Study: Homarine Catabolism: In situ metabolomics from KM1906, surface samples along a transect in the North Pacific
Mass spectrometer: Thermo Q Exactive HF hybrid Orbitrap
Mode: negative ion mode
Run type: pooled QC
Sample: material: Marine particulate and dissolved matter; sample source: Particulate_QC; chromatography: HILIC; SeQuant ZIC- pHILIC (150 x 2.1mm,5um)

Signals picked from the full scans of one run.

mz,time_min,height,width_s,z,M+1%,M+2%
107.043,5.00,5.6e4,10,-,-,-
145.051,5.02,1.0e5,6,-,-,-
120.056,5.02,7.2e4,10,-,-,-
114.019,5.02,6.4e4,6,-,-,-
286.912,5.03,9.9e4,31,-,-,-
214.081,5.05,4.1e5,19,-,-,-
61.017,5.05,3.0e5,5,-,-,-
220.998,5.05,6.7e4,17,-,-,-
310.902,5.06,9.9e4,32,-,-,-
328.046,5.06,5.9e4,12,-,-,-
208.934,5.08,2.9e5,36,-,-,-
232.924,5.08,2.3e5,38,-,-,-
210.931,5.08,1.2e5,27,-,-,-
151.039,5.08,6.5e4,21,-,-,-
298.914,5.08,5.6e4,9,-,-,-
169.017,5.09,3.2e5,52,-,-,-
85.028,5.09,2.7e5,161,-,-,-
114.935,5.09,2.3e5,12,-,-,-
188.092,5.09,7.0e4,28,-,-,-
288.909,5.09,6.9e4,8,-,-,-
111.936,5.09,6.2e4,5,-,-,-
326.188,5.13,5.7e4,7,-,-,-
265.157,5.13,5.4e4,15,-,-,-
72.992,5.14,8.4e4,52,-,-,-
164.035,5.14,6.8e4,4,-,-,-
424.901,5.17,1.1e5,20,-,-,-
88.039,5.17,7.7e4,23,-,-,-
124.029,5.17,5.0e4,11,-,-,-
114.935,5.19,1.8e5,5,-,-,-
165.074,5.19,1.1e5,27,-,-,-
134.972,5.19,7.6e4,59,-,-,-
147.044,5.19,6.8e4,10,-,-,-
78.918,5.19,6.5e4,22,-,-,-
135.970,5.20,1.5e5,111,-,-,-
75.993,5.20,6.0e4,15,-,-,-
61.002,5.22,1.8e5,5,-,-,-
292.892,5.23,9.0e4,5,-,-,-
155.946,5.23,8.7e4,23,-,-,-
272.884,5.23,8.3e4,23,-,-,-
215.082,5.23,7.7e4,11,-,-,-
348.920,5.25,1.0e5,26,-,-,-
132.056,5.25,9.3e4,19,-,-,-
92.024,5.25,9.0e4,6,-,-,-
140.965,5.25,5.8e4,8,-,-,-
124.051,5.25,5.7e4,17,-,-,-
285.271,5.25,5.7e4,7,-,-,-
135.035,5.25,5.7e4,12,-,-,-
212.240,5.26,1.3e5,12,-,-,-
138.941,5.26,5.1e4,5,-,-,-
115.039,5.28,1.6e5,69,-,-,-
248.080,5.28,1.0e5,39,-,-,-
172.121,5.28,9.2e4,37,-,-,-
80.916,5.28,7.6e4,137,-,-,-
122.967,5.28,4.8e4,6,-,-,-
123.901,5.30,7.0e4,45,-,-,-
270.943,5.31,9.2e4,38,-,-,-
337.331,5.31,8.5e4,68,-,-,-
474.286,5.31,6.5e4,42,-,-,-
143.070,5.31,5.2e4,35,-,-,-
312.172,5.33,6.6e4,24,-,-,-
265.157,5.33,5.8e4,9,-,-,-
141.000,5.36,2.4e5,47,-,-,-
347.923,5.36,1.1e5,28,-,-,-
215.082,5.36,4.9e4,8,-,-,-
82.029,5.37,1.1e5,15,-,-,-
68.013,5.37,1.0e5,7,-,-,-
65.997,5.37,9.4e4,12,-,-,-
81.045,5.37,8.3e4,9,-,-,-
136.051,5.37,5.9e4,7,-,-,-
114.935,5.42,2.2e5,4,-,-,-
353.066,5.42,4.8e4,11,-,-,-
269.946,5.45,1.0e5,31,-,-,-
265.148,5.45,9.7e4,13,-,-,-
227.086,5.45,9.6e4,11,-,-,-
292.891,5.45,5.2e4,7,-,-,-
61.017,5.46,4.3e5,13,-,-,-
212.235,5.46,1.8e5,16,-,-,-
185.154,5.46,7.4e4,11,-,-,-
93.017,5.46,5.2e4,7,-,-,-
93.972,5.49,5.2e4,13,-,-,-
114.935,5.51,2.0e5,8,-,-,-
227.090,5.51,8.9e4,22,-,-,-
95.028,5.51,7.1e4,16,-,-,-
141.030,5.53,8.7e4,20,-,-,-
152.038,5.54,2.4e5,17,-,-,-
61.001,5.54,2.3e5,5,-,-,-
91.039,5.54,2.0e5,12,-,-,-
94.962,5.54,5.5e4,26,-,-,-
101.023,5.56,1.1e5,114,-,-,-
94.931,5.56,1.0e5,18,-,-,-
88.039,5.56,7.7e4,18,-,-,-
90.027,5.56,4.5e4,7,-,-,-
276.932,5.57,5.9e4,18,-,-,-
94.062,5.57,4.6e4,12,-,-,-
78.918,5.60,7.5e4,51,-,-,-
135.035,5.60,6.3e4,7,-,-,-
91.029,5.62,1.4e5,7,-,-,-
65.997,5.62,8.5e4,11,-,-,-
114.935,5.63,1.8e5,6,-,-,-
95.068,5.63,1.2e5,19,-,-,-
194.030,5.63,1.1e5,18,-,-,-
171.102,5.63,7.3e4,34,-,-,-
87.008,5.63,5.8e4,6,-,-,-
103.039,5.63,5.6e4,28,-,-,-
92.024,5.65,7.4e4,12,-,-,-
123.960,5.65,4.8e4,16,-,-,-
81.952,5.65,4.5e4,7,-,-,-
134.035,5.66,6.2e4,6,-,-,-
136.947,5.66,5.9e4,20,-,-,-
100.039,5.66,5.5e4,12,-,-,-
94.996,5.66,5.3e4,51,-,-,-
197.049,5.68,8.8e4,28,-,-,-
174.002,5.68,6.0e4,8,-,-,-
114.935,5.69,1.8e5,4,-,-,-
253.217,5.69,5.6e4,14,-,-,-
135.035,5.74,9.1e4,67,-,-,-
129.055,5.74,6.8e4,20,-,-,-
276.102,5.74,6.8e4,12,-,-,-
165.018,5.79,6.7e4,14,-,-,-
265.157,5.79,5.6e4,26,-,-,-
93.017,5.79,5.0e4,22,-,-,-
157.086,5.79,4.8e4,7,-,-,-
188.092,5.80,6.8e4,23,-,-,-
199.037,5.80,5.4e4,18,-,-,-
269.946,5.80,5.2e4,14,-,-,-
61.017,5.82,4.1e5,6,-,-,-
242.176,5.82,1.8e5,93,-,-,-
95.028,5.82,6.5e4,11,-,-,-
117.055,5.83,6.7e4,29,-,-,-
281.036,5.85,7.1e4,30,-,-,-
243.062,5.86,4.0e5,29,-,-,-
75.008,5.86,3.0e5,176,-,-,-
251.079,5.86,2.0e5,34,-,-,-
82.029,5.86,1.3e5,15,-,-,-
68.013,5.86,1.1e5,11,-,-,-
65.997,5.86,1.1e5,38,-,-,-
130.040,5.86,8.1e4,6,-,-,-
63.961,5.86,7.0e4,68,-,-,-
124.051,5.86,6.1e4,22,-,-,-
110.024,5.86,5.6e4,8,-,-,-
63.999,5.88,1.1e5,9,-,-,-
74.990,5.88,4.6e4,18,-,-,-
185.154,5.88,4.6e4,15,-,-,-
306.058,5.89,2.8e5,28,-,-,-
227.057,5.89,4.9e4,42,-,-,-
107.035,5.91,3.3e5,9,-,-,-
61.001,5.91,2.4e5,19,-,-,-
91.029,5.91,2.3e5,10,-,-,-
145.051,5.91,1.7e5,6,-,-,-
92.024,5.91,1.4e5,11,-,-,-
120.056,5.91,1.1e5,10,-,-,-
121.051,5.91,1.0e5,6,-,-,-
150.066,5.91,9.4e4,12,-,-,-
148.051,5.91,8.5e4,8,-,-,-
95.024,5.91,7.5e4,9,-,-,-
279.039,5.92,2.4e5,24,-,-,-
159.077,5.92,1.4e5,99,-,-,-
206.163,5.92,1.1e5,131,-,-,-
87.008,5.92,4.8e4,14,-,-,-
132.056,5.94,1.3e5,22,-,-,-
265.044,5.94,6.5e4,16,-,-,-
133.051,5.94,6.0e4,7,-,-,-
211.912,5.97,2.8e5,12,-,-,-
140.985,5.97,2.6e5,37,-,-,-
94.931,5.97,8.6e4,9,-,-,-
292.192,5.97,7.3e4,71,-,-,-
212.240,5.98,9.8e4,25,-,-,-
134.972,5.98,7.6e4,47,-,-,-
117.055,5.98,7.5e4,24,-,-,-
283.630,5.98,6.0e4,44,-,-,-
253.217,5.98,5.4e4,7,-,-,-
281.249,6.00,1.9e5,112,-,-,-
474.286,6.00,6.8e4,7,-,-,-
411.090,6.00,5.6e4,22,-,-,-
65.013,6.03,1.1e5,16,-,-,-
272.883,6.03,6.2e4,12,-,-,-
188.093,6.03,6.1e4,12,-,-,-
109.040,6.04,2.6e5,16,-,-,-
312.172,6.04,6.1e4,8,-,-,-
173.081,6.04,4.5e4,9,-,-,-
235.121,6.06,2.7e5,253,-,-,-
81.045,6.06,7.4e4,9,-,-,-
265.157,6.06,6.3e4,29,-,-,-
100.039,6.06,5.3e4,6,-,-,-
221.154,6.07,1.0e5,60,-,-,-
157.086,6.07,5.8e4,8,-,-,-
114.935,6.09,2.0e5,24,-,-,-
248.080,6.09,9.9e4,14,-,-,-
227.082,6.09,9.4e4,28,-,-,-
156.943,6.09,8.2e4,48,-,-,-
158.126,6.09,7.1e4,9,-,-,-
294.179,6.09,7.1e4,8,-,-,-
212.017,6.11,1.5e5,25,-,-,-
112.998,6.15,6.2e4,8,-,-,-
124.026,6.15,4.9e4,23,-,-,-
116.927,6.17,3.2e5,114,-,-,-
101.060,6.17,2.5e5,121,-,-,-
171.102,6.18,8.3e4,40,-,-,-
298.913,6.18,5.0e4,6,-,-,-
210.931,6.22,1.4e5,40,-,-,-
